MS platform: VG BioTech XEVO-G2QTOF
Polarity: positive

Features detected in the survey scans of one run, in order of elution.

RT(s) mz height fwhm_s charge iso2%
536 190.961 1.6e2 4 - -
536 153.128 1.2e2 7 - -
536 158.004 1.2e2 2 - -
536 89.507 1.1e2 1 - -
537 297.244 2.8e2 6 - -
537 279.236 2.4e2 1 - -
537 177.052 1.9e2 2 - -
537 131.533 2.6e2 3 - -
537 195.993 1.8e2 5 - -
537 94.045 2.7e2 2 - -
537 186.977 2.4e2 3 - -
537 151.035 2.1e2 1 - -
537 102.032 1.5e2 2 - -
538 353.213 1.2e2 2 - -
538 156.990 2.6e2 1 - -
538 163.039 2.3e2 4 - -
538 142.128 2.0e2 2 - -
538 110.022 1.3e2 2 - -
538 182.957 1.2e2 4 - -
539 141.984 1.5e2 3 - -
539 186.955 1.5e2 2 - -
539 139.987 3.8e2 11 - -
540 110.019 2.5e2 8 - -
540 611.157 1.7e2 3 - -
540 112.522 1.4e2 1 - -
540 458.188 1.4e2 2 - -
540 109.522 1.2e2 4 - -
541 224.163 4.0e2 4 - -
541 131.533 1.7e2 6 - -
541 141.981 1.4e2 3 - -
541 435.249 1.6e2 1 - -
541 188.953 1.2e2 3 - -
542 186.978 2.3e2 1 - -
542 130.051 1.8e2 4 - -
542 251.136 1.2e2 1 - -
542 177.051 1.6e2 1 - -
542 255.227 1.3e2 3 - -
542 140.991 1.6e2 2 - -
542 498.329 1.5e2 2 - -
543 608.292 1.5e2 4 - -
543 142.121 4.1e2 6 - -
543 281.247 2.1e2 9 - -
543 223.989 1.7e2 2 - -
543 169.084 1.7e2 4 - -
543 195.992 1.2e2 7 - -
543 184.985 6.4e2 6 - -
543 94.044 2.9e2 4 - -
543 457.685 2.8e2 6 - -
543 297.241 2.7e2 1 - -
543 186.982 2.5e2 10 - -
543 128.104 1.5e2 1 - -
543 104.105 1.2e2 1 - -
544 279.241 1.4e2 3 - -
544 142.123 3.1e2 2 - -
544 151.036 1.8e2 3 - -
544 479.301 1.8e2 3 - -
546 141.984 2.2e2 5 - -
546 156.991 1.8e2 5 - -
546 163.039 3.0e2 4 - -
546 281.254 1.9e2 5 - -
546 284.333 1.8e2 3 - -
546 128.107 1.5e2 4 - -
547 611.156 1.5e2 5 - -
547 224.166 4.3e2 1 - -
547 147.931 1.6e2 2 - -
547 284.328 1.2e2 3 - -
548 190.957 1.5e2 6 - -
548 156.986 1.2e2 3 - -
548 169.088 2.3e2 2 - -
548 449.107 1.3e2 3 - -
548 94.048 1.2e2 3 - -
549 184.987 4.5e2 2 - -
549 224.163 4.2e2 4 - -
549 142.124 4.2e2 2 - -
549 149.934 1.6e2 3 - -
549 102.033 1.4e2 2 - -
549 169.977 1.2e2 3 - -
549 130.052 2.2e2 3 - -
549 522.345 2.2e2 3 - -
549 130.048 1.5e2 7 - -
550 140.994 1.8e2 2 - -
550 269.146 1.6e2 4 - -
550 497.310 3.1e2 4 - -
550 163.034 1.5e2 3 - -
551 335.259 3.2e2 2 - -
551 142.120 2.6e2 4 - -
551 243.212 1.5e2 4 - -
551 213.183 1.2e2 1 - -
551 287.621 1.1e2 2 - -
551 553.274 5.7e2 4 - -
551 611.163 2.4e2 3 - -
551 497.303 2.3e2 2 1 -
551 279.232 3.2e2 4 - -
551 457.184 1.8e2 4 - -
551 140.997 1.5e2 5 - -
552 149.930 1.6e2 3 - -
552 261.228 1.5e2 6 - -
552 160.098 1.1e2 4 - -
552 261.217 4.6e2 2 - -
552 532.346 2.3e2 1 - -
552 608.291 1.2e2 4 - -
552 354.270 4.6e2 4 1 -
552 303.048 1.3e2 4 - -
553 354.280 1.9e2 5 - -
553 456.676 1.2e2 3 - -
553 182.964 1.2e2 3 - -
553 241.216 1.7e2 4 - -
553 284.911 1.4e2 6 - -
553 185.987 1.1e2 3 - -
555 111.521 5.0e2 10 - -
555 94.044 4.9e2 2 - -
555 224.165 3.8e2 5 - -
555 110.020 2.9e2 8 - -
555 102.034 1.8e2 2 - -
555 158.962 2.6e2 3 - -
555 163.037 2.4e2 4 - -
555 91.505 2.1e2 4 - -
555 223.989 1.9e2 8 - -
555 147.930 1.8e2 4 - -
555 182.961 1.8e2 1 - -
555 251.139 1.2e2 1 - -
556 112.519 3.2e2 1 - -
556 143.957 1.3e2 1 - -
556 353.274 2.4e2 2 - -
556 195.994 1.6e2 2 - -
556 295.227 1.2e2 3 - -
557 279.228 1.7e2 4 - -
557 102.033 1.1e2 1 - -
557 90.506 5.3e2 7 - -
557 297.239 2.1e2 2 - -
558 611.154 1.6e2 4 - -
558 213.185 1.3e2 4 - -
558 153.128 1.3e2 2 - -
558 186.981 2.7e2 4 - -
558 143.960 1.2e2 4 - -
558 182.960 1.3e2 5 - -
559 188.954 1.8e2 3 - -
559 156.989 1.6e2 2 - -
559 169.086 1.4e2 4 - -
559 188.960 1.8e2 4 - -
559 595.166 1.4e2 1 - -
560 130.050 1.8e2 1 - -
560 151.034 2.2e2 2 - -
560 608.285 1.5e2 4 - -
560 139.986 3.5e2 12 - -
560 153.126 2.2e2 1 - -
560 326.376 1.5e2 3 - -
560 190.957 1.7e2 2 - -
560 160.098 1.2e2 2 - -
561 149.931 1.6e2 5 - -
561 186.983 2.5e2 11 - -
561 101.071 1.5e2 5 - -
561 297.241 1.4e2 3 - -
561 140.999 1.2e2 1 - -
561 255.230 3.4e2 2 - -
561 267.168 2.0e2 3 - -
561 281.243 1.9e2 2 - -
561 169.975 1.2e2 3 - -
561 110.021 2.0e2 2 - -
561 141.983 1.8e2 3 - -
561 132.530 1.4e2 2 - -
562 151.034 2.0e2 1 - -
562 156.991 1.7e2 1 - -
562 128.109 1.5e2 2 - -
562 113.013 1.4e2 3 - -
562 595.177 1.2e2 2 - -
562 142.120 3.7e2 3 - -
562 241.219 1.2e2 1 - -
563 90.508 4.2e2 5 - -
563 142.991 1.7e2 1 - -
563 163.038 2.1e2 6 - -
563 148.058 1.4e2 4 - -
563 153.127 1.2e2 1 - -
564 142.122 6.6e2 17 - -
564 186.979 2.9e2 3 - -
564 223.988 1.8e2 4 - -
564 110.019 2.2e2 5 - -
564 158.963 2.0e2 7 - -
565 113.016 3.1e2 8 - -
566 224.164 5.2e2 7 - -
566 608.275 1.2e2 3 - -
566 281.245 1.1e2 2 - -
566 224.168 3.8e2 5 - -
566 611.178 1.2e2 4 - -
566 140.994 1.6e2 6 - -
566 156.987 1.5e2 4 - -
567 279.229 3.1e2 3 - -
567 147.932 1.5e2 6 - -
567 188.956 1.4e2 5 - -
567 608.285 1.1e2 2 - -
567 112.518 2.8e2 1 - -
567 283.260 1.5e2 2 - -
568 131.533 2.3e2 4 - -
568 149.930 1.3e2 1 - -
568 223.989 1.7e2 2 - -
568 169.082 1.3e2 6 - -
568 156.992 1.8e2 1 - -
568 160.983 1.8e2 2 - -
568 611.156 1.5e2 1 - -
568 241.217 1.2e2 2 - -
568 200.129 1.2e2 2 - -
569 449.109 1.7e2 1 - -
569 140.999 1.6e2 2 - -
569 279.227 2.3e2 1 - -
569 91.506 2.3e2 2 - -
569 141.981 2.2e2 4 - -
570 112.522 1.3e2 1 - -
570 142.992 1.2e2 3 - -
570 91.503 3.1e2 9 - -
570 163.040 2.9e2 4 - -
570 255.230 2.3e2 5 - -
570 182.963 2.0e2 3 - -
570 153.125 1.2e2 3 - -
570 355.098 1.2e2 2 - -
570 149.930 1.2e2 3 - -
571 224.163 4.2e2 2 - -
571 128.106 1.5e2 1 - -
571 188.956 1.7e2 3 - -
571 151.038 1.6e2 4 - -
571 281.248 2.8e2 3 - -
571 141.985 1.6e2 4 - -
571 99.512 1.6e2 3 - -
571 156.991 1.5e2 3 - -
571 611.170 1.4e2 1 - -
571 195.997 1.3e2 1 - -
571 114.017 1.3e2 3 - -
571 449.118 1.2e2 1 - -
572 90.501 1.8e2 1 - -
572 381.078 1.7e2 2 - -
572 295.225 1.2e2 4 - -
573 279.232 3.0e2 2 - -
573 186.980 3.1e2 7 - -
573 156.989 1.9e2 4 - -
573 223.988 1.7e2 4 - -
573 171.150 1.6e2 2 - -
573 449.106 1.3e2 4 - -
573 109.522 1.2e2 3 - -
574 148.059 2.1e2 3 - -
574 279.228 1.6e2 3 - -
574 381.082 1.2e2 4 - -
574 158.986 1.2e2 4 - -
576 111.521 5.0e2 6 - -
576 94.045 3.0e2 7 - -
576 95.045 2.2e2 3 - -
576 147.931 1.3e2 2 - -
576 94.546 1.2e2 4 - -
576 163.033 1.2e2 3 - -
576 90.507 4.6e2 6 - -
576 354.408 4.6e2 4 - -
577 151.035 1.8e2 6 - -
577 176.094 1.3e2 3 - -
577 284.912 1.3e2 2 - -
577 195.994 1.2e2 4 - -
578 255.234 3.1e2 6 - -
578 110.019 2.6e2 1 - -
578 163.042 2.5e2 2 - -
578 354.418 2.0e2 2 - -
578 158.963 1.6e2 2 - -
578 149.929 1.2e2 2 - -
578 223.989 1.9e2 3 - -
578 153.127 1.8e2 1 - -
578 102.033 1.7e2 1 - -
578 255.223 1.2e2 3 - -
578 186.983 3.2e2 2 - -
578 354.402 2.1e2 3 - -
579 91.505 2.0e2 1 - -
579 381.088 1.6e2 1 - -
579 355.101 1.2e2 1 - -
579 624.283 1.2e2 3 - -
579 131.533 2.2e2 7 - -
579 449.115 1.6e2 2 - -
580 381.079 1.5e2 4 - -
580 611.171 2.3e2 1 - -
580 279.231 2.3e2 2 - -
580 151.037 1.7e2 3 - -
580 101.073 1.7e2 2 - -
580 163.039 2.5e2 9 - -
581 224.166 3.4e2 3 - -
581 281.249 2.2e2 1 - -
581 91.503 2.6e2 1 - -
581 184.988 6.4e2 3 - -
581 355.107 1.1e2 1 - -
582 171.144 1.6e2 2 - -
582 149.931 1.8e2 2 - -
582 169.085 2.4e2 4 - -
582 188.959 1.5e2 2 - -
582 94.048 1.3e2 3 - -
582 112.520 3.6e2 6 - -
582 255.230 2.6e2 2 - -
582 156.991 2.0e2 3 - -
582 190.958 1.4e2 6 - -
583 112.516 2.2e2 8 - -
583 131.535 2.0e2 2 - -
583 224.164 3.7e2 5 - -
583 160.100 1.4e2 2 - -
583 381.077 2.3e2 1 - -
583 158.965 1.4e2 2 - -
583 281.252 1.4e2 1 - -
583 95.042 1.2e2 1 - -
583 128.105 1.8e2 1 - -
583 182.963 1.2e2 10 - -
584 113.017 3.2e2 2 - -
584 101.070 1.6e2 7 - -
584 121.061 1.2e2 1 - -
584 142.121 4.5e2 3 - -
584 130.051 2.1e2 4 - -
584 283.263 1.6e2 1 - -
584 223.989 1.7e2 3 - -
586 255.234 3.0e2 3 - -
586 284.915 2.0e2 3 - -
586 611.151 1.4e2 2 - -
587 186.979 2.0e2 5 - -
587 188.963 1.2e2 3 - -
587 186.982 4.0e2 3 - -
587 279.234 2.9e2 1 - -
587 141.983 2.2e2 9 - -
587 454.295 2.8e2 3 - -
587 112.519 2.7e2 1 - -
587 149.934 1.4e2 3 - -
588 153.130 1.6e2 5 - -
588 611.162 2.1e2 3 - -
588 188.956 1.4e2 2 - -
588 130.047 1.7e2 3 - -
588 111.519 3.8e2 6 - -
588 186.985 2.4e2 1 - -
588 163.038 2.2e2 4 - -
589 131.532 2.6e2 1 - -
589 127.041 1.4e2 1 - -
589 90.512 1.4e2 3 - -
589 590.279 1.3e2 2 - -
589 90.506 5.4e2 1 - -
589 142.123 5.8e2 10 - -
589 148.061 1.9e2 2 - -
589 251.139 1.4e2 1 - -
589 399.244 1.4e2 3 - -
589 496.340 6.7e2 2 - -
589 156.992 1.4e2 2 - -
589 283.266 1.2e2 5 - -
589 277.183 1.1e2 3 - -
590 91.503 2.1e2 6 - -
590 255.231 2.9e2 3 - -
590 223.982 1.2e2 2 - -
590 284.910 1.2e2 3 - -
590 496.330 3.7e2 4 - -
590 112.520 2.7e2 1 - -
590 223.992 2.4e2 1 - -
591 279.230 3.5e2 3 - -
591 101.073 1.2e2 2 - -
591 148.058 1.6e2 1 - -
591 169.084 1.3e2 1 - -
591 149.927 1.3e2 3 - -
591 496.347 4.6e2 2 - -
591 399.250 1.4e2 2 - -
591 163.042 2.1e2 1 - -
591 94.045 1.9e2 5 - -
591 160.093 1.3e2 2 - -
591 595.165 1.1e2 1 - -
592 281.250 2.4e2 2 - -
592 158.960 1.5e2 8 - -
592 160.982 1.4e2 1 - -
592 169.087 1.2e2 3 - -
592 151.033 1.8e2 8 - -
592 90.502 3.6e2 3 - -
592 186.980 3.5e2 4 - -
592 381.082 2.2e2 8 - -
593 611.173 1.6e2 1 - -
593 188.954 1.6e2 2 - -
593 94.047 1.4e2 2 - -
593 128.107 1.3e2 2 - -
594 163.037 2.1e2 3 - -
594 188.961 1.2e2 1 - -
595 111.526 2.6e2 1 - -
595 223.987 2.3e2 6 - -
595 522.349 2.1e2 3 - -
595 143.957 1.6e2 1 - -
595 147.929 1.4e2 5 - -
597 91.503 2.7e2 5 - -
597 94.546 2.1e2 3 - -
597 279.234 1.8e2 4 - -
597 141.984 1.8e2 5 - -
597 284.909 1.5e2 5 - -
597 91.500 1.4e2 6 - -
597 143.125 1.3e2 3 - -
597 169.082 1.2e2 4 - -
597 224.165 5.1e2 6 - -
597 130.049 2.2e2 2 - -
597 148.058 1.8e2 2 - -
597 279.230 1.5e2 3 - -
598 140.994 1.9e2 2 - -
598 132.531 1.3e2 1 - -
598 186.981 3.1e2 6 - -
598 149.929 1.6e2 4 - -
598 283.273 1.2e2 3 - -
598 151.031 1.7e2 4 - -
599 90.506 4.7e2 13 - -
599 611.166 2.5e2 1 - -
599 158.961 1.4e2 2 - -
599 112.514 1.3e2 2 - -
599 131.535 2.1e2 2 - -
599 176.092 1.4e2 6 - -
